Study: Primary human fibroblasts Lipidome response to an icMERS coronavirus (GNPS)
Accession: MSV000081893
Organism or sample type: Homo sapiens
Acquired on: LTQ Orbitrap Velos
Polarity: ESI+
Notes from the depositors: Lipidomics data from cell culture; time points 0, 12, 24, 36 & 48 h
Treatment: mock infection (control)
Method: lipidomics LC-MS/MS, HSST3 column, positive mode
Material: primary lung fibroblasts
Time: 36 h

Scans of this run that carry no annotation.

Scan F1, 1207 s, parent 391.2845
113.112 25
148.967 73
163.156 3
167.070 19
191.230 4
249.066 3
251.186 4
261.095 18
265.280 4
269.146 4
279.113 93
289.236 6
303.322 3
306.236 3
307.296 9
327.336 3
331.053 6
333.407 6
335.176 6
345.201 4
347.291 3
355.297 10
359.340 10
363.327 6
373.292 100
374.273 5

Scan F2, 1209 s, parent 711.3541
133.086 3
140.143 12
184.073 9
255.232 17
256.233 5
283.264 4
369.181 16
443.239 11
597.235 26
598.467 4
653.299 100
678.408 46

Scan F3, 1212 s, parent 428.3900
185.177 9
186.178 4
204.163 4
208.965 8
243.308 9
269.319 11
270.262 17
284.300 4
285.173 31
288.203 3
297.274 6
298.277 5
302.297 5
316.323 14
318.960 100
328.374 3
341.081 56
343.280 3
359.198 5
365.348 10
368.152 11
371.716 3
382.372 4
383.377 5
396.364 4
410.385 50
411.397 78
419.831 4

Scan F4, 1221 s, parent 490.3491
127.126 5
220.136 6
253.195 5
255.322 19
256.209 18
376.440 7
401.310 8
402.169 6
416.428 8
417.298 7
418.480 7
430.219 27
431.243 6
432.296 15
433.512 7
434.282 23
444.524 8
445.511 9
446.353 7
454.355 7
455.355 19
458.148 10
471.443 20
472.439 100
473.359 77
475.159 10
481.326 9
482.011 9

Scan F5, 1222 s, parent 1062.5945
297.245 9
379.302 8
489.430 8
520.446 14
543.262 12
603.469 8
658.630 15
728.781 12
758.571 12
776.779 11
777.599 10
818.764 10
825.292 8
874.940 10
877.629 14
906.634 9
948.989 10
972.803 10
977.800 12
990.954 8
999.732 12
1002.680 27
1016.754 12
1018.958 15
1031.800 12
1044.947 53
1045.836 100
1046.497 9

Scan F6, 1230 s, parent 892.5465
229.082 21
231.193 3
269.822 5
271.032 100
283.330 8
309.362 4
343.314 6
384.655 11
385.369 8
403.239 4
457.394 14
459.374 4
498.295 3
499.400 6
544.451 12
571.547 10
573.488 5
613.255 5
679.504 51
687.588 6
727.302 5
801.541 8
828.879 4
842.861 8
843.664 40
862.766 4
874.945 16
875.766 13

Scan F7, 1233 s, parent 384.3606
227.244 8
240.280 3
244.226 5
255.217 3
273.010 4
324.254 9
325.352 4
326.275 5
328.245 4
329.292 7
338.407 7
339.361 4
349.347 12
366.376 100
367.312 47

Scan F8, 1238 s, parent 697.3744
103.039 5
133.086 4
253.134 5
255.232 17
256.235 11
269.247 5
270.251 4
283.265 3
369.182 37
387.193 4
433.153 10
527.191 4
555.265 4
577.521 5
583.258 15
611.326 61
621.305 4
639.320 100
697.366 23

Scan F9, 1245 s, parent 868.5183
202.064 6
216.069 32
298.122 20
324.186 12
371.214 100
397.306 4
416.240 6
453.306 48
499.356 45
538.399 3
571.401 17
581.444 40
614.473 4
654.450 71
693.540 7
699.564 9
736.632 18
821.630 36

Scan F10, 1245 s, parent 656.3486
106.887 6
121.102 6
133.086 23
143.849 6
184.072 9
199.133 100
215.128 28
234.937 5
243.159 8
255.232 20
269.185 6
298.205 5
314.134 6
343.877 6
370.184 9
409.931 5
473.326 9
501.859 6
507.008 6
527.365 8
541.381 6
544.191 19
581.213 6
600.251 23
638.500 7
651.504 7

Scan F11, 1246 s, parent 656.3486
199.112 7
215.143 4
303.234 3
375.359 3
454.359 3
457.439 3
463.351 10
479.319 5
515.479 8
544.436 7
580.548 5
581.441 15
596.598 5
597.587 9
598.485 13
599.338 4
600.314 21
605.508 7
607.477 8
611.563 3
612.430 6
621.595 7
624.557 4
638.464 37
639.467 100
640.221 6

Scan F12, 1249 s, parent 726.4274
255.266 3
357.199 4
392.306 6
627.630 5
628.625 5
639.405 100
640.377 3
666.759 4
667.653 3
708.417 12
709.541 11

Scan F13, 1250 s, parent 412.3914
124.948 5
228.241 6
269.252 5
295.257 4
299.054 7
314.203 7
334.280 3
348.359 48
352.387 71
353.282 5
354.396 12
355.371 4
356.409 3
365.433 4
367.378 4
370.311 9
377.330 11
394.399 59
395.356 100
396.676 4
403.227 3

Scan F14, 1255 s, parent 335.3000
81.070 3
95.084 5
109.077 7
123.052 9
135.077 3
137.104 7
151.194 6
165.160 5
179.124 6
193.141 6
195.180 4
207.180 5
209.148 5
219.197 3
221.239 5
223.184 6
235.227 4
251.195 9
265.311 7
275.322 3
279.312 8
289.281 9
299.269 17
300.258 3
317.310 100
318.294 13
335.303 32

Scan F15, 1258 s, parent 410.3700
194.200 3
237.216 4
238.291 7
239.241 6
251.302 7
278.171 12
279.238 16
280.164 21
281.203 4
282.330 6
287.236 3
293.319 4
294.309 5
295.297 4
308.300 3
309.282 4
350.396 9
351.433 10
352.378 100
353.395 8
354.299 4
364.374 6
365.326 7
374.298 10
375.199 4
391.420 31
392.451 63
393.377 25

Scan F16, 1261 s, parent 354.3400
301.343 5
319.361 26
336.392 100
337.376 88

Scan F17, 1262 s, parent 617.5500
374.368 3
462.526 7
477.505 20
478.503 29
503.572 14
504.526 62
505.518 100
599.514 6

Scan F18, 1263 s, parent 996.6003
216.041 7
298.155 19
416.330 3
499.340 14
581.425 100
582.152 4
699.503 7
742.510 5
782.583 91
864.661 35

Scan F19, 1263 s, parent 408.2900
96.992 4
109.101 4
123.117 3
149.060 4
237.149 18
278.151 100
292.167 4
390.336 4
408.285 49

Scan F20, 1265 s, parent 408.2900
237.175 29
278.216 100
292.194 6
348.295 4
350.427 4
363.341 7
373.311 4
389.387 12
390.378 37
391.353 12

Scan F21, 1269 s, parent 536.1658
116.107 11
149.045 49
167.055 15
221.084 9
223.063 11
225.043 3
239.095 7
281.051 58
299.062 100
326.965 4
341.018 8
344.976 20
359.029 15
415.036 46
503.105 3

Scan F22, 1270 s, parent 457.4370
98.096 28
99.100 10
156.138 100
157.141 64
401.187 4

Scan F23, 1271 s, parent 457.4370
156.173 58
157.142 41
209.179 7
212.117 7
255.229 5
271.198 7
309.196 5
325.363 10
327.264 8
331.332 11
352.409 9
359.327 5
369.314 7
373.369 6
383.254 15
397.348 11
399.309 35
401.293 43
410.451 6
411.288 8
412.252 5
413.404 5
421.399 7
422.414 7
429.466 6
430.421 6
439.372 100
440.363 25

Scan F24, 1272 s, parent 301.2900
107.125 6
121.074 12
133.116 15
147.100 15
149.063 16
153.175 4
161.096 30
163.144 8
165.194 5
175.192 33
177.187 3
179.200 14
189.194 31
201.239 7
203.168 16
205.199 17
213.156 5
217.125 100
217.935 3
219.205 17
227.236 10
243.237 8
245.252 29
255.232 4
257.290 3
259.315 10
283.240 66

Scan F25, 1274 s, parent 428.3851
181.177 6
204.126 4
209.077 9
223.266 5
235.264 4
253.220 6
270.310 30
286.314 5
287.345 10
295.168 4
297.266 4
302.285 4
316.379 11
318.984 100
340.994 67
342.056 5
353.408 7
358.321 4
368.224 11
370.405 4
377.454 4
382.424 14
383.432 12
390.373 6
393.382 13
410.443 42
411.317 53
412.205 4

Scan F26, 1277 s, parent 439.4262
191.150 4
225.218 4
227.272 3
250.225 7
267.297 4
313.173 4
317.297 5
325.038 4
342.420 3
352.367 100
365.317 4
369.412 3
379.251 14
381.285 6
383.310 8
393.447 5
395.308 7
403.415 13
407.451 5
421.381 96
422.382 41

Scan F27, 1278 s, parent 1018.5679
283.299 14
323.229 12
393.362 10
493.439 16
549.419 38
611.506 7
653.600 9
665.444 11
684.305 8
734.571 7
777.594 100
795.841 7
833.643 61
864.633 7
875.726 19
877.897 9
891.480 7
911.847 12
926.827 7
933.476 23
957.672 11
982.635 7
983.633 7
986.712 14
1000.899 91
1001.775 74
1003.107 10
1004.810 8

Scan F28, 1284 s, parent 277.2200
123.149 4
135.140 11
149.159 10
151.100 7
161.179 5
163.110 6
165.115 19
175.141 6
177.178 4
189.156 4
191.242 6
193.197 12
203.167 100
203.901 5
217.255 4
221.215 5
235.269 3
259.253 68

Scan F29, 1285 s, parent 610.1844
149.045 17
167.055 5
221.084 25
239.095 16
266.999 4
281.051 12
285.010 27
299.062 22
344.977 5
355.070 100
400.985 11
415.036 10
418.996 8

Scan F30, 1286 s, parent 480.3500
104.107 50
125.000 6
181.026 15
184.073 22
240.099 20
339.289 5
480.345 100

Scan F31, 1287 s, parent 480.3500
104.077 8
181.024 9
183.964 4
240.133 13
339.305 28
392.405 4
419.422 4
420.501 5
421.396 4
434.426 3
461.482 13
462.398 100
463.337 42
471.882 7

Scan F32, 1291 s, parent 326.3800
298.311 53
326.378 100

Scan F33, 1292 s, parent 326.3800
186.230 8
266.323 8
290.335 14
308.329 100
309.305 44

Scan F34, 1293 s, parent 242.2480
109.148 3
168.122 10
169.197 3
171.155 8
182.206 21
184.138 4
197.994 5
207.248 62
224.229 42
225.274 100
226.929 4

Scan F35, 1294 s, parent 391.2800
109.149 3
113.105 16
119.110 3
123.083 4
148.985 50
165.190 3
167.024 22
191.231 6
195.149 3
233.213 3
261.229 9
269.277 4
277.256 3
279.127 100
279.862 4
289.275 3
307.291 4
331.327 5
333.311 11
335.215 13
345.359 3
355.262 11
363.340 4
373.318 83
374.216 8

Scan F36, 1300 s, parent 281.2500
111.077 3
123.075 5
127.028 3
137.038 6
141.076 3
151.091 8
155.054 6
165.125 9
169.080 6
179.122 8
183.100 7
193.189 3
197.103 12
207.128 16
211.219 7
225.180 7
235.242 47
245.177 22
246.196 19
263.223 100
264.214 46

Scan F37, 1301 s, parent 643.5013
309.276 4
378.299 5
445.371 13
475.321 4
489.445 4
501.492 4
531.425 100
557.522 16
634.854 6

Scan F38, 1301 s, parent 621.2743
309.279 6
377.055 5
433.118 10
509.149 14
565.211 92
621.273 100

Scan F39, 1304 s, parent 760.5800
117.091 5
133.086 39
149.045 3
177.112 12
184.073 100
299.062 5

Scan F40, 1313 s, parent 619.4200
227.164 4
309.304 59
507.513 7
581.482 14
583.434 5
601.601 9
602.495 4
611.029 100

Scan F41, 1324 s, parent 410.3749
210.189 5
265.231 3
280.155 3
282.326 8
322.318 4
335.388 23
349.288 4
350.313 19
351.308 7
352.338 74
353.200 7
354.320 7
364.386 5
365.322 4
368.285 3
369.155 15
374.298 15
375.352 10
378.338 4
391.359 13
392.401 100
393.311 32

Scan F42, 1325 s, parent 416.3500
106.884 66
119.086 68
121.101 100
123.117 81
137.096 83
139.110 46
141.129 53
142.833 47
143.856 45
149.060 57
149.132 55
181.160 44
201.127 50
215.142 70
255.253 46
323.066 55
345.976 83
346.973 64
398.317 76

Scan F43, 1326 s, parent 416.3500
151.121 6
177.077 6
209.233 7
227.286 5
267.218 6
289.211 5
290.241 10
291.152 13
295.008 7
314.311 5
328.252 7
329.149 6
339.301 8
353.404 27
355.288 5
356.317 19
358.390 6
359.335 6
360.300 32
361.201 25
362.335 6
370.335 6
371.274 8
380.468 13
381.352 17
397.401 13
398.323 100
399.263 93

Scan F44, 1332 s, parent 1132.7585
99.044 5
111.044 4
125.060 4
133.086 11
155.071 3
171.138 31
199.169 9
227.200 33
309.279 100

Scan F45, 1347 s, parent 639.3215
369.218 11
433.220 4
583.335 28
611.384 100
612.125 5
621.368 6

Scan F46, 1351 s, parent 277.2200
111.140 11
135.058 7
137.141 4
146.123 6
149.086 9
151.147 7
163.121 16
165.151 7
175.145 100
203.139 5
219.246 3
259.256 31

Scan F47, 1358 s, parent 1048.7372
309.248 46
335.248 4
353.274 7
441.303 6
723.593 4
1031.784 100

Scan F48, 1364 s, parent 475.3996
209.205 3
321.337 25
363.351 100
364.343 3
403.454 9
419.313 7
457.456 4
460.469 23

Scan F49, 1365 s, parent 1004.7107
133.086 15
309.279 100

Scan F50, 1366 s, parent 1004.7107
309.302 45
335.319 4
353.336 6
441.324 6
679.583 3
987.772 100

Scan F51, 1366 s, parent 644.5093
138.128 2
140.107 4
156.138 2
213.148 2
377.253 6
378.261 5
445.316 4
446.319 7
476.317 2
489.378 9
490.386 12
532.384 50
558.444 7
644.508 100
